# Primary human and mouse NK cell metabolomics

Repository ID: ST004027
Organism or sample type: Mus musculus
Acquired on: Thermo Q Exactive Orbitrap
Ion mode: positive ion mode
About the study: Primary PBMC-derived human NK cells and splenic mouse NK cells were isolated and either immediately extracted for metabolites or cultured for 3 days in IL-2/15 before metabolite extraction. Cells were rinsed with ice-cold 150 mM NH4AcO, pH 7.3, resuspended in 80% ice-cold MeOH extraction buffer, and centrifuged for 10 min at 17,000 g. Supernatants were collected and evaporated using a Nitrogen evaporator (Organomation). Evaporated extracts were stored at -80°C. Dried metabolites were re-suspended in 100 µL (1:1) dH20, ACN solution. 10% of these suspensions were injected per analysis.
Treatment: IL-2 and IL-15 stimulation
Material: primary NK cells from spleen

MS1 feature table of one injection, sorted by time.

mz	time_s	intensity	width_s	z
128.082	1302	1.6e3	14	-
165.128	1304	2.6e3	47	-
228.196	1304	2.5e3	37	-
188.165	1304	1.9e3	105	-
134.118	1304	1.9e3	110	-
194.175	1307	1.9e3	34	-
195.983	1307	1.7e3	39	-
138.071	1309	5.2e3	120	-
181.134	1309	2.4e3	59	-
248.186	1309	2.2e3	83	-
384.221	1309	2.1e3	24	-
192.123	1309	2.0e3	29	-
250.128	1309	1.7e3	34	-
257.968	1312	2.1e3	15	-
251.128	1312	2.0e3	41	-
236.149	1312	2.0e3	47	-
180.003	1312	2.0e3	39	-
220.154	1312	1.9e3	42	-
219.983	1312	1.9e3	41	-
192.168	1312	1.9e3	93	-
167.047	1312	1.8e3	24	-
267.159	1312	1.7e3	75	-
162.058	1312	1.6e3	17	-
144.081	1312	1.6e3	15	-
129.102	1312	1.3e3	31	-
97.061	1314	7.8e3	140	-
537.166	1314	4.4e3	250	-
275.091	1314	2.0e3	100	-
123.092	1314	1.9e3	27	-
177.091	1317	2.8e3	153	-
157.134	1319	2.2e3	36	-
209.158	1319	1.9e3	51	-
249.124	1319	1.6e3	24	-
147.113	1319	1.6e3	46	-
258.134	1321	2.2e3	61	-
145.086	1321	2.1e3	68	-
218.175	1321	1.8e3	51	-
222.149	1321	1.7e3	44	-
241.180	1321	1.6e3	39	-
308.170	1321	1.5e3	31	-
